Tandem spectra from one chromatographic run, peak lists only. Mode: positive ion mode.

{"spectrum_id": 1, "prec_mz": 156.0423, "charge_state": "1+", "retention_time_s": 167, "peaks": [[56.0243,11],[56.9655,13],[67.0545,10],[72.9373,184],[73.9375,13],[74.0966,175],[90.9478,64],[113.9637,217],[114.9659,18],[115.9640,52],[130.0629,110],[131.9743,123],[133.9749,21],[156.0421,999]]}

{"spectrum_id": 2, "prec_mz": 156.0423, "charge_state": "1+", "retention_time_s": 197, "peaks": [[56.9652,11],[72.9374,204],[73.9379,17],[74.0966,164],[74.9378,19],[89.0326,10],[90.9477,65],[96.9685,10],[97.0287,13],[113.9637,275],[114.9648,21],[115.9640,83],[130.0629,90],[131.9743,105],[132.9760,12],[133.9745,14],[156.0422,999]]}

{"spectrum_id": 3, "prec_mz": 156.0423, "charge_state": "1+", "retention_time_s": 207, "peaks": [[56.9653,10],[72.9374,191],[73.9379,14],[74.0967,160],[78.9527,10],[90.9478,63],[96.9686,14],[108.9587,11],[113.9636,287],[114.9656,62],[115.9639,94],[116.0013,14],[124.0725,11],[130.0629,108],[131.9743,150],[132.9766,25],[133.9746,23],[134.0129,16],[156.0421,999]]}

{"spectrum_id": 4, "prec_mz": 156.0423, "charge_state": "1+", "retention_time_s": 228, "peaks": [[56.9655,13],[58.0656,11],[72.9374,214],[73.9378,17],[74.0967,173],[74.9378,13],[90.9478,78],[106.1201,9],[113.9637,244],[114.9650,22],[115.9640,76],[130.0628,89],[131.9742,133],[132.9759,18],[133.9754,12],[156.0421,999]]}

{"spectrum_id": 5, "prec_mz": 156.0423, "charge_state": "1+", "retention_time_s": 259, "peaks": [[56.9653,22],[72.9374,185],[73.9379,20],[74.0968,162],[74.9312,11],[74.9379,18],[86.9270,12],[90.9477,76],[91.9481,12],[94.0409,11],[96.9687,18],[97.0283,11],[112.0530,10],[113.9636,334],[114.9651,48],[115.9644,115],[130.0629,88],[131.9741,120],[156.0422,999]]}

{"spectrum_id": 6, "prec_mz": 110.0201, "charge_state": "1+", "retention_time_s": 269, "peaks": [[67.0546,134],[69.9343,32],[72.9374,31],[77.9989,55],[81.0696,25],[87.0041,999],[88.0038,39],[90.9477,32],[96.0091,209],[100.0240,42],[105.0033,56]]}

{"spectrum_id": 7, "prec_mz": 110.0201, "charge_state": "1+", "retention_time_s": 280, "peaks": [[67.0549,100],[72.9378,73],[77.9993,75],[87.0042,999],[88.0046,23],[96.0098,78],[100.0244,24],[105.0036,34]]}

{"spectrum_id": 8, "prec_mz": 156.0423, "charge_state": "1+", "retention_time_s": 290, "peaks": [[56.9653,52],[58.0656,18],[72.9375,382],[73.9378,46],[74.0967,163],[74.9312,20],[74.9379,47],[90.9477,115],[91.9489,13],[92.9480,17],[97.0282,14],[97.9914,17],[112.0523,16],[113.9638,405],[114.9657,80],[115.9641,185],[126.1490,14],[130.0630,99],[131.9745,189],[132.9766,60],[133.9748,49],[134.0124,15],[156.0423,999]]}

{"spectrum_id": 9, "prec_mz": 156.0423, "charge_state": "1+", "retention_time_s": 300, "peaks": [[53.9708,9],[56.9652,21],[58.0656,14],[72.9374,232],[73.9378,21],[74.0967,155],[74.9312,20],[74.9378,28],[90.9477,72],[104.8911,12],[113.9638,343],[114.9659,67],[115.9643,120],[130.0634,97],[131.9744,136],[132.9773,45],[133.9741,23],[156.0422,999]]}

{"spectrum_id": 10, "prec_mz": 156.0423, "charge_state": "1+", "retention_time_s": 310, "peaks": [[56.9653,26],[58.0657,15],[72.9374,376],[73.9378,30],[74.0967,147],[74.9312,24],[74.9381,40],[90.9477,89],[97.1092,13],[113.9637,542],[114.9654,86],[115.9640,168],[116.0016,16],[130.0628,104],[131.9744,225],[132.9760,59],[133.9751,23],[156.0422,999]]}

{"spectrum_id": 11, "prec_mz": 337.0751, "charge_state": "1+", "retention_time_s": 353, "peaks": [[51.0457,33],[64.9778,53],[80.9482,174],[136.8482,47],[146.1170,42],[337.0732,999]]}

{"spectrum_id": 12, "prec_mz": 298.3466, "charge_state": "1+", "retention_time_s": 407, "peaks": [[50.7639,32],[51.6454,45],[57.0705,37],[59.2641,46],[62.3888,44],[65.2571,38],[69.8555,39],[71.8698,39],[80.3118,40],[107.4645,44],[111.4291,42],[175.2342,41],[298.3465,999]]}

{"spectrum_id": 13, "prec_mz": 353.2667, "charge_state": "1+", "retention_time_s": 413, "peaks": [[80.9480,125],[90.9768,35],[235.7974,32],[239.9248,27],[353.2665,999]]}

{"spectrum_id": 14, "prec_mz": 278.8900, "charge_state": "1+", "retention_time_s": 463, "peaks": [[64.9779,132],[74.8856,56],[80.9481,999],[90.9766,106],[154.1823,59]]}

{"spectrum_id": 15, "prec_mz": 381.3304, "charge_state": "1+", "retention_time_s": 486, "peaks": [[80.9479,55],[129.0482,120],[134.0087,52],[145.0432,115],[181.1116,52],[381.3307,999]]}

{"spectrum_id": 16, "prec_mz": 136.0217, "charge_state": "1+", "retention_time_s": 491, "peaks": [[79.9625,25],[91.0534,23],[94.8999,31],[101.9387,24],[107.0851,24],[109.0762,27],[136.0217,999]]}

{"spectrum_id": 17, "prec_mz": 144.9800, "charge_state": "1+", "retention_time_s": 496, "peaks": [[62.9295,186],[103.9557,125],[121.9662,999],[144.9822,41]]}

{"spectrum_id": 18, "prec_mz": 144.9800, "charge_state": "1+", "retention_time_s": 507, "peaks": [[62.9295,172],[103.9557,130],[121.9663,999],[144.9823,39]]}

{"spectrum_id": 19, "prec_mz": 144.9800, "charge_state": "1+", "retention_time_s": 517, "peaks": [[62.9295,179],[103.9556,136],[121.9662,999],[144.9823,35]]}

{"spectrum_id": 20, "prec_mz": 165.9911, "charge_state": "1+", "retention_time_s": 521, "peaks": [[69.0007,23],[80.9482,36],[83.0604,43],[83.9300,87],[84.9380,26],[84.9459,131],[84.9598,98],[102.9484,129],[102.9564,92],[102.9705,28],[107.0605,48],[115.9642,999],[116.9721,362],[124.0870,603],[125.0710,42],[125.0821,45],[125.0902,31],[125.9642,150],[125.9726,79],[133.9747,333],[142.9670,941],[143.9668,47],[148.0873,120],[148.9619,37]]}

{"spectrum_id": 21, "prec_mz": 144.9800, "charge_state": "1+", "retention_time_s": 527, "peaks": [[62.9295,185],[103.9556,125],[121.9661,999],[144.9821,37]]}

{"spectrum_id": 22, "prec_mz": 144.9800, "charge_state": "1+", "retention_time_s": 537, "peaks": [[62.9295,171],[103.9555,126],[121.9661,999],[144.9821,40]]}

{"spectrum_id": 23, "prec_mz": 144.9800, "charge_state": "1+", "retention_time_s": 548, "peaks": [[62.9294,190],[103.9555,128],[121.9661,999],[144.9821,37]]}

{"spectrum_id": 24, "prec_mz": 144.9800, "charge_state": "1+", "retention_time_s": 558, "peaks": [[62.9294,178],[103.9555,115],[121.9661,999],[144.9821,38]]}

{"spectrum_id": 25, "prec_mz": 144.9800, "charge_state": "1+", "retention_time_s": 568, "peaks": [[62.9295,182],[103.9556,136],[121.9662,999],[144.9821,29]]}

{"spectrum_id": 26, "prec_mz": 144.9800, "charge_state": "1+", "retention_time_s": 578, "peaks": [[62.9295,177],[103.9555,114],[121.9661,999],[144.9821,37]]}

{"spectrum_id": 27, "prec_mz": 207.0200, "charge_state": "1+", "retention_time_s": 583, "peaks": [[115.9641,999],[116.9718,35],[133.9747,306],[156.9907,20],[165.9914,92],[184.0016,145]]}

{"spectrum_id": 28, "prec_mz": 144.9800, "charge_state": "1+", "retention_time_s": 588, "peaks": [[62.9295,162],[103.9556,134],[120.9651,21],[121.9662,999],[144.9821,28]]}

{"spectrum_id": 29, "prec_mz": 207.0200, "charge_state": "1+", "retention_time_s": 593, "peaks": [[115.9641,999],[116.9720,22],[133.9747,317],[165.9916,67],[184.0011,146]]}

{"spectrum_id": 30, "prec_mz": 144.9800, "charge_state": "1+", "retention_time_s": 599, "peaks": [[62.9295,170],[103.9556,117],[121.9662,999],[144.9821,24]]}

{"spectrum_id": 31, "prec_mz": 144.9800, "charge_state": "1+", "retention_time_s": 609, "peaks": [[62.9295,200],[103.9555,125],[121.9662,999],[144.9822,39]]}

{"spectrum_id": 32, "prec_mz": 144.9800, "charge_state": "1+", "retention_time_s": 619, "peaks": [[62.9295,177],[103.9556,120],[121.9661,999],[144.9822,34]]}

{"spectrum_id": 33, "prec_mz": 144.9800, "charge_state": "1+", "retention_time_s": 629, "peaks": [[62.9295,176],[103.9556,126],[121.9662,999],[144.9822,42]]}

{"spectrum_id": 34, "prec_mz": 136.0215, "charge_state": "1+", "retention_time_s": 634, "peaks": [[53.7454,19],[73.4669,20],[100.3790,21],[127.5084,21],[136.0216,999]]}

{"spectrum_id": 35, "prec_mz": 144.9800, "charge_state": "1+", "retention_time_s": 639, "peaks": [[62.9295,181],[103.9556,128],[121.9661,999],[144.9821,44]]}

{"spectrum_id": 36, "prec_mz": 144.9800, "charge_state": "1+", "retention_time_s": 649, "peaks": [[62.9295,180],[103.9556,119],[121.9662,999],[144.9822,34]]}

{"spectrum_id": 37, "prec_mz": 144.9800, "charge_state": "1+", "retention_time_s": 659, "peaks": [[62.9295,197],[103.9556,131],[121.9661,999],[144.9821,37]]}

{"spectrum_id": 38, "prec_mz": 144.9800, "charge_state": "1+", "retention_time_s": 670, "peaks": [[62.9295,183],[103.9555,119],[121.9661,999],[144.9822,41]]}

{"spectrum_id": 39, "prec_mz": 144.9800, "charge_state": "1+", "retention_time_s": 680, "peaks": [[62.9295,184],[103.9556,137],[121.9662,999],[144.9821,39]]}

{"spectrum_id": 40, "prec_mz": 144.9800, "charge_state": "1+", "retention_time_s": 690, "peaks": [[62.9294,183],[103.9556,133],[121.9661,999],[144.9821,39]]}

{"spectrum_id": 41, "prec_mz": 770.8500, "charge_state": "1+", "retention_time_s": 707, "peaks": [[90.9767,606],[158.9641,632],[226.9516,999],[294.9380,26],[362.9260,124],[430.9137,20]]}

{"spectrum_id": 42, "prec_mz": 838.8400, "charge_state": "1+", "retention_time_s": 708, "peaks": [[90.9766,398],[158.9642,543],[226.9516,999],[294.9391,56],[362.9278,157],[430.9141,75]]}

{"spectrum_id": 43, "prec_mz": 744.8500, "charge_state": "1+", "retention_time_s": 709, "peaks": [[64.9778,509],[90.9765,45],[158.9643,41],[200.9523,999],[226.9511,29],[336.9265,204],[404.9148,39],[422.9449,26],[618.8570,22]]}

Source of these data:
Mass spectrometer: Q Exactive
Sample: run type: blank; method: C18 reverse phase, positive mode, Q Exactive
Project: CMI - SEED - Cecum Metabolomics
